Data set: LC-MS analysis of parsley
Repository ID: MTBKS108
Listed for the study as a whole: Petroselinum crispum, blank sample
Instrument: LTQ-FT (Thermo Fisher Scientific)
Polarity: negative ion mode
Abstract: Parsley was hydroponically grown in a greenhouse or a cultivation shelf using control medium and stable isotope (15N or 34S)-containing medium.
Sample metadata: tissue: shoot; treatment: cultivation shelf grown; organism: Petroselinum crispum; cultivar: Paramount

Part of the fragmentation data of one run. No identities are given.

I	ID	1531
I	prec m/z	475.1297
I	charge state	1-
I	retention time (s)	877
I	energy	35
Ion m/z | abundance [%]
--- | ---
385.2122 | 100
302.9557 | 82
341.0597 | 79
333.3864 | 36
457.2545 | 36
371.9921 | 23
455.1328 | 22
328.9885 | 21
356.7275 | 19
408.9003 | 19
389.1454 | 15
430.1893 | 11
245.2006 | 11
308.9196 | 10

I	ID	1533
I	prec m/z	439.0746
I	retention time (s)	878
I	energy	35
Ion m/z | abundance [%]
--- | ---
305.0545 | 100
259.0219 | 11
351.1084 | 9
341.1499 | 9
372.9723 | 8
421.1152 | 7
327.1975 | 6
335.0867 | 4
349.0880 | 3
394.4415 | 3
377.2130 | 3
252.8609 | 3
245.1467 | 2

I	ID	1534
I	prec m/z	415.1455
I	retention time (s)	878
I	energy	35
Ion m/z | abundance [%]
--- | ---
203.0675 | 100
369.2798 | 90
172.9799 | 69
397.1433 | 4
132.9837 | 3
240.8655 | 2

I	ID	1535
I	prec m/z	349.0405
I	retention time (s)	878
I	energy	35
Ion m/z | abundance [%]
--- | ---
244.9644 | 100
331.1086 | 51
173.0146 | 19
175.0268 | 17
289.0255 | 15
232.9495 | 8
217.0385 | 3
133.0036 | 3

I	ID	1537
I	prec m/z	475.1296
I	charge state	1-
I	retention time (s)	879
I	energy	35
Ion m/z | abundance [%]
--- | ---
389.2065 | 100
342.1909 | 31
432.0312 | 19
330.1437 | 16
409.6870 | 13
371.3625 | 13
457.2761 | 13
208.9757 | 13
429.8664 | 12
341.2444 | 12
273.2075 | 11
313.1021 | 10
133.9680 | 9
326.1497 | 9

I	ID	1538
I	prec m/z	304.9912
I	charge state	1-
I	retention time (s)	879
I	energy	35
Ion m/z | abundance [%]
--- | ---
132.9391 | 100
114.9205 | 8

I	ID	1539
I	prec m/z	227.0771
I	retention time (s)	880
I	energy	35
Ion m/z | abundance [%]
--- | ---
181.0230 | 100

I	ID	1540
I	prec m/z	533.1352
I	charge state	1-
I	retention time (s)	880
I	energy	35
Ion m/z | abundance [%]
--- | ---
191.0005 | 100
328.1005 | 24
435.3066 | 13
307.1255 | 11
361.0451 | 10
330.3340 | 8
171.2010 | 8
396.9298 | 7
359.1256 | 7
299.8500 | 6
443.7747 | 6
339.2019 | 6
398.9485 | 5
515.0245 | 2

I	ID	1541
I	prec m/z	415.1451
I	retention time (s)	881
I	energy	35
Ion m/z | abundance [%]
--- | ---
369.2575 | 100
202.9397 | 77
173.0088 | 27
397.1864 | 7
241.0188 | 4
243.1584 | 3
327.1100 | 3

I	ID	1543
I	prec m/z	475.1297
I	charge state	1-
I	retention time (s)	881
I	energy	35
Ion m/z | abundance [%]
--- | ---
389.2669 | 100
386.2791 | 22
273.0063 | 20
341.3738 | 20
378.0491 | 15
133.9854 | 11
282.9935 | 9
314.3407 | 8
329.1296 | 8
458.1708 | 8
325.1033 | 7
181.0022 | 7
413.9893 | 6
301.3104 | 6

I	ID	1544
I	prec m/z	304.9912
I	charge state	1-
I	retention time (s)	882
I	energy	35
Ion m/z | abundance [%]
--- | ---
132.9521 | 100
114.9108 | 8

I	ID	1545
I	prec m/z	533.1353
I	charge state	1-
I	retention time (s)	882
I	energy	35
Ion m/z | abundance [%]
--- | ---
191.1380 | 100
398.8428 | 16
435.3359 | 8
302.9820 | 6
172.8768 | 6
489.4568 | 5
394.9015 | 4
355.7885 | 4
447.7919 | 4
321.1680 | 3
282.9179 | 3
514.1987 | 3
202.9949 | 2
307.3110 | 2

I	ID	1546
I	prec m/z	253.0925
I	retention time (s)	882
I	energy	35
Ion m/z | abundance [%]
--- | ---
207.0808 | 100
136.0979 | 34
132.9892 | 33
209.0613 | 28
120.9282 | 23
101.0416 | 10
191.1092 | 9
234.9608 | 8
170.0755 | 5
223.1778 | 3
164.8847 | 3

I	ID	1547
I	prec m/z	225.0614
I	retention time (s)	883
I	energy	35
Ion m/z | abundance [%]
--- | ---
179.0626 | 100

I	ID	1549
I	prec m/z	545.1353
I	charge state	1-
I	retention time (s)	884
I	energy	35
Ion m/z | abundance [%]
--- | ---
447.0854 | 100
428.9808 | 100
383.2487 | 95
373.3467 | 68
369.3847 | 54
355.9411 | 32
410.2390 | 32
339.9217 | 27
476.8633 | 27
411.1689 | 16
527.3869 | 15
202.9643 | 11

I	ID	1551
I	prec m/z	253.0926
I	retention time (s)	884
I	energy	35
Ion m/z | abundance [%]
--- | ---
207.1369 | 100
132.8847 | 27
225.2753 | 5
136.0312 | 4
165.0384 | 4
191.1586 | 4
180.2294 | 4
179.0085 | 3
100.9485 | 3
235.1224 | 3
116.9823 | 3
137.0327 | 3

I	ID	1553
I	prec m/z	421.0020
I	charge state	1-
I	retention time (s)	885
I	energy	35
Ion m/z | abundance [%]
--- | ---
191.0643 | 100
403.0380 | 3
316.9924 | 3

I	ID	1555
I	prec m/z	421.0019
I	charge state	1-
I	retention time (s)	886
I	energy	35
Ion m/z | abundance [%]
--- | ---
191.0288 | 100
317.0089 | 3
172.9832 | 2

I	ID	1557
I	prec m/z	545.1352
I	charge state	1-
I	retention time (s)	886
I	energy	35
Ion m/z | abundance [%]
--- | ---
373.1621 | 100
527.3182 | 93
412.8622 | 48
379.2075 | 38
514.7549 | 38
411.1096 | 38
446.7651 | 31
440.0278 | 29
504.0159 | 25
341.0714 | 22
429.3535 | 19

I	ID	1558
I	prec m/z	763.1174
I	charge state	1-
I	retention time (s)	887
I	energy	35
Ion m/z | abundance [%]
--- | ---
421.0191 | 100
570.0668 | 24
316.9550 | 12
403.2667 | 10
581.4628 | 7
552.6478 | 7
497.3028 | 3
681.3526 | 3
482.9949 | 3
598.9294 | 2

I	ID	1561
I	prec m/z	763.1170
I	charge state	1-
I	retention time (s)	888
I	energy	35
Ion m/z | abundance [%]
--- | ---
421.0623 | 100
616.8408 | 15
319.0128 | 12
461.2679 | 10
571.5462 | 6
272.9494 | 5
533.4794 | 5
659.0045 | 5
628.8860 | 5
586.9680 | 4

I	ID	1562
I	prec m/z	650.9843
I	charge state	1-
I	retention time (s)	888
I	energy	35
Ion m/z | abundance [%]
--- | ---
459.0528 | 100

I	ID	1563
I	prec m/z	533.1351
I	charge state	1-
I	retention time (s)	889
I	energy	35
Ion m/z | abundance [%]
--- | ---
435.9151 | 100
472.4867 | 22
414.2709 | 12
515.7023 | 11
342.0544 | 10
191.2322 | 8
298.0132 | 7
388.1676 | 7
192.1252 | 6
330.2859 | 4
307.0978 | 3
497.7104 | 3
314.1502 | 3
370.3530 | 2

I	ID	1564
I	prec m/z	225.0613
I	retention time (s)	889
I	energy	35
Ion m/z | abundance [%]
--- | ---
179.0331 | 100
161.0167 | 3

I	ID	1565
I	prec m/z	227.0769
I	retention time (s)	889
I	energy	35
Ion m/z | abundance [%]
--- | ---
181.0140 | 100

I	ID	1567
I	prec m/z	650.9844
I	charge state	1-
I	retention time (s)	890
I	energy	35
Ion m/z | abundance [%]
--- | ---
459.0020 | 100

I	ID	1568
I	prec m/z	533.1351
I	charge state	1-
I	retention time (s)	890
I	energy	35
Ion m/z | abundance [%]
--- | ---
436.0306 | 100
342.0046 | 20
516.0826 | 11
392.6801 | 10
490.1066 | 10
486.5412 | 8
191.0496 | 7
399.9355 | 6
417.7410 | 5
340.8370 | 4
323.9988 | 3
398.4666 | 3
209.9878 | 3
307.2733 | 2

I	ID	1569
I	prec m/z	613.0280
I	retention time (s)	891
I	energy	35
Ion m/z | abundance [%]
--- | ---
421.1080 | 100
403.1020 | 9
317.1252 | 5
229.0417 | 4
305.8720 | 2
298.9245 | 2
338.1456 | 2

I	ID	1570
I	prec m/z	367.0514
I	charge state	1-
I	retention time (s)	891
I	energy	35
Ion m/z | abundance [%]
--- | ---
349.1063 | 100
325.2481 | 17
235.0618 | 8
321.0741 | 8
280.9168 | 6
323.0314 | 5
273.2490 | 4
175.1932 | 3
185.1456 | 3
278.7842 | 3
201.0221 | 3
304.6692 | 2
296.9892 | 2

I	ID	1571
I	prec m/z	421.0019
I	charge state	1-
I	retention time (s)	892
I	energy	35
Ion m/z | abundance [%]
--- | ---
190.9458 | 100
191.9941 | 92
404.0659 | 4
318.0461 | 3

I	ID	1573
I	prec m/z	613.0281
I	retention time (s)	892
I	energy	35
Ion m/z | abundance [%]
--- | ---
421.1151 | 100
403.0978 | 9
316.8321 | 2

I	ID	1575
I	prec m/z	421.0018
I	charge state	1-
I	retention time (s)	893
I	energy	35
Ion m/z | abundance [%]
--- | ---
190.9946 | 100
192.0835 | 69
403.8735 | 7
395.8755 | 2
386.0810 | 2
318.0470 | 2
172.9399 | 2

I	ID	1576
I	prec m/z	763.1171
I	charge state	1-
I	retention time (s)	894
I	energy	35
Ion m/z | abundance [%]
--- | ---
572.0989 | 100
661.0186 | 97
573.1088 | 84
538.4440 | 65
641.8646 | 55
746.5543 | 21

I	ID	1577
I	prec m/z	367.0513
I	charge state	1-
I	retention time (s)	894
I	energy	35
Ion m/z | abundance [%]
--- | ---
349.1198 | 100
307.0203 | 14
159.0236 | 14
323.0018 | 6
333.0484 | 4
321.1819 | 4
119.0870 | 3
235.1941 | 3

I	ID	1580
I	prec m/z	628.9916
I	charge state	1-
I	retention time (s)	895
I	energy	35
Ion m/z | abundance [%]
--- | ---
437.0165 | 100
453.2083 | 29
315.0729 | 22
403.0580 | 18
557.4290 | 18
531.0754 | 12
583.7712 | 6
304.2767 | 5
389.2547 | 4

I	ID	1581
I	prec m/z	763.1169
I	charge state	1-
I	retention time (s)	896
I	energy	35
Ion m/z | abundance [%]
--- | ---
496.8716 | 100
660.8030 | 80
571.9555 | 68
657.8983 | 44
422.1419 | 26
703.0102 | 26
420.8890 | 13

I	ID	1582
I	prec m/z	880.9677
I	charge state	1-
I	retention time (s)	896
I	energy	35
Ion m/z | abundance [%]
--- | ---
688.8486 | 100
689.5302 | 27
754.7508 | 14
498.0638 | 12
836.7443 | 10

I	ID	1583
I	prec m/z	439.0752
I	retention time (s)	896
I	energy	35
Ion m/z | abundance [%]
--- | ---
335.0160 | 100
421.0216 | 50
423.7589 | 33
230.9587 | 33
304.9767 | 28
258.9305 | 25
332.9513 | 22
291.1895 | 13
246.9798 | 12
190.9103 | 11
310.7192 | 11
303.9477 | 9
341.3133 | 9
334.0065 | 9

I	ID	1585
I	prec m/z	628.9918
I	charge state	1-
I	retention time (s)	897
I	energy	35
Ion m/z | abundance [%]
--- | ---
436.9539 | 100
495.1968 | 10
438.9638 | 9
584.7968 | 7
434.0710 | 7
287.2636 | 5
333.0844 | 4
541.0505 | 3
210.8888 | 3
357.1994 | 2
497.1178 | 2

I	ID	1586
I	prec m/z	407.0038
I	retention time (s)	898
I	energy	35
Ion m/z | abundance [%]
--- | ---
303.0480 | 100
389.0617 | 65
233.0122 | 23
275.0834 | 13
285.1054 | 3
199.0596 | 3

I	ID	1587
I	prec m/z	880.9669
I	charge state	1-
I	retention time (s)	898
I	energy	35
Ion m/z | abundance [%]
--- | ---
688.7660 | 100
757.8510 | 22
689.3809 | 9
671.9678 | 8
782.7738 | 5
497.4797 | 5

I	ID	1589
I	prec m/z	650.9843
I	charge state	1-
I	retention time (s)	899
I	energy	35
Ion m/z | abundance [%]
--- | ---
461.1237 | 100
460.4393 | 6
459.1790 | 4

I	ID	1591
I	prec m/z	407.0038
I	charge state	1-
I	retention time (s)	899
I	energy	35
Ion m/z | abundance [%]
--- | ---
303.0457 | 100
389.1322 | 78
233.0468 | 24
275.1046 | 13
371.0615 | 3
284.9411 | 3
199.0097 | 3

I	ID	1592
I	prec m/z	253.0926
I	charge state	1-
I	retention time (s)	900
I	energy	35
Ion m/z | abundance [%]
--- | ---
207.4548 | 100
208.1482 | 87
214.9781 | 73
210.1093 | 32

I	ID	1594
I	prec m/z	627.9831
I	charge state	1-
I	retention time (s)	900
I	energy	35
Ion m/z | abundance [%]
--- | ---
435.9896 | 100
405.1262 | 43
438.2980 | 15
565.0486 | 14
542.4221 | 12
610.3875 | 9
530.4953 | 6

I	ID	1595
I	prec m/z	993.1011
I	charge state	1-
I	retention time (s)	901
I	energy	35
Ion m/z | abundance [%]
--- | ---
800.8820 | 100
801.6315 | 33

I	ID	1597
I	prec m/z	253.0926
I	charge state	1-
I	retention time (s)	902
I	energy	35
Ion m/z | abundance [%]
--- | ---
209.9373 | 100
179.0655 | 60
208.1767 | 24
145.9851 | 16
196.0503 | 9

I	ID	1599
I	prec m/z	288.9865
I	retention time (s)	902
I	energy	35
Ion m/z | abundance [%]
--- | ---
190.9881 | 100

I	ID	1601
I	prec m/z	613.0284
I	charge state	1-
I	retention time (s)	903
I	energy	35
Ion m/z | abundance [%]
--- | ---
421.1161 | 100
422.2306 | 86
554.0059 | 6
404.0505 | 4
510.2029 | 4
317.9861 | 4
317.0368 | 4
402.9877 | 3
568.9556 | 2
595.6431 | 2

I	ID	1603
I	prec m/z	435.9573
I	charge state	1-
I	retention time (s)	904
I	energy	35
Ion m/z | abundance [%]
--- | ---
331.9186 | 100
418.0132 | 80
257.9744 | 59
301.8171 | 41
392.0039 | 37
345.7940 | 25
199.9490 | 14
287.8652 | 9
331.1987 | 8
285.8579 | 5
214.0190 | 4
244.0373 | 4
399.9629 | 4
373.8263 | 3

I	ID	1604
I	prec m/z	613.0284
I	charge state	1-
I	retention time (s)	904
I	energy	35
Ion m/z | abundance [%]
--- | ---
421.0898 | 100
422.0637 | 78
404.1650 | 10
403.0175 | 5
510.1646 | 3
595.1774 | 2
317.0360 | 2
338.2700 | 2
509.3449 | 2
318.0931 | 2

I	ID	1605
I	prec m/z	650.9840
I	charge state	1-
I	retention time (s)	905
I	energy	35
Ion m/z | abundance [%]
--- | ---
461.1038 | 100
459.0688 | 8
459.9034 | 3
443.0308 | 3

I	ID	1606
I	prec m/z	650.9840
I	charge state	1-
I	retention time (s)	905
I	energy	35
Ion m/z | abundance [%]
--- | ---
460.0530 | 100
458.9891 | 65
633.5407 | 2
355.0649 | 2

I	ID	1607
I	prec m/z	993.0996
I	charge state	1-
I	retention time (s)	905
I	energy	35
Ion m/z | abundance [%]
--- | ---
801.4436 | 100
888.4982 | 31
798.9282 | 20
631.3492 | 11

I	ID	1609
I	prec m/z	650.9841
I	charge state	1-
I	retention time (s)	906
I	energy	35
Ion m/z | abundance [%]
--- | ---
460.0042 | 100
458.9423 | 35
416.0070 | 2
355.1560 | 2

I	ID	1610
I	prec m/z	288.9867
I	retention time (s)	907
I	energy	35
Ion m/z | abundance [%]
--- | ---
191.0430 | 100

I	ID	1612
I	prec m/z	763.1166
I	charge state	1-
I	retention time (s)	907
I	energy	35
Ion m/z | abundance [%]
--- | ---
572.9515 | 100
703.1202 | 89
458.9683 | 34
535.0729 | 30
662.0916 | 24
474.9267 | 17

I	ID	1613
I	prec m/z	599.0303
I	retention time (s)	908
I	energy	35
Ion m/z | abundance [%]
--- | ---
407.1484 | 100
500.5594 | 29
467.2231 | 25
190.8846 | 13
291.8690 | 11
229.0063 | 5
537.5384 | 4
482.3166 | 3
405.9117 | 3

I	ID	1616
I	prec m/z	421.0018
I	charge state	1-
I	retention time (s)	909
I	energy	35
Ion m/z | abundance [%]
--- | ---
191.0008 | 100
192.0690 | 36
193.0876 | 13

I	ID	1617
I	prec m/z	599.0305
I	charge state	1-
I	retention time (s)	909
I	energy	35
Ion m/z | abundance [%]
--- | ---
407.1682 | 100
501.2458 | 47
537.8702 | 41
229.2495 | 33
303.0642 | 32
569.3891 | 19
539.2971 | 18
555.4184 | 16
300.8500 | 13
362.8585 | 13
527.3447 | 8
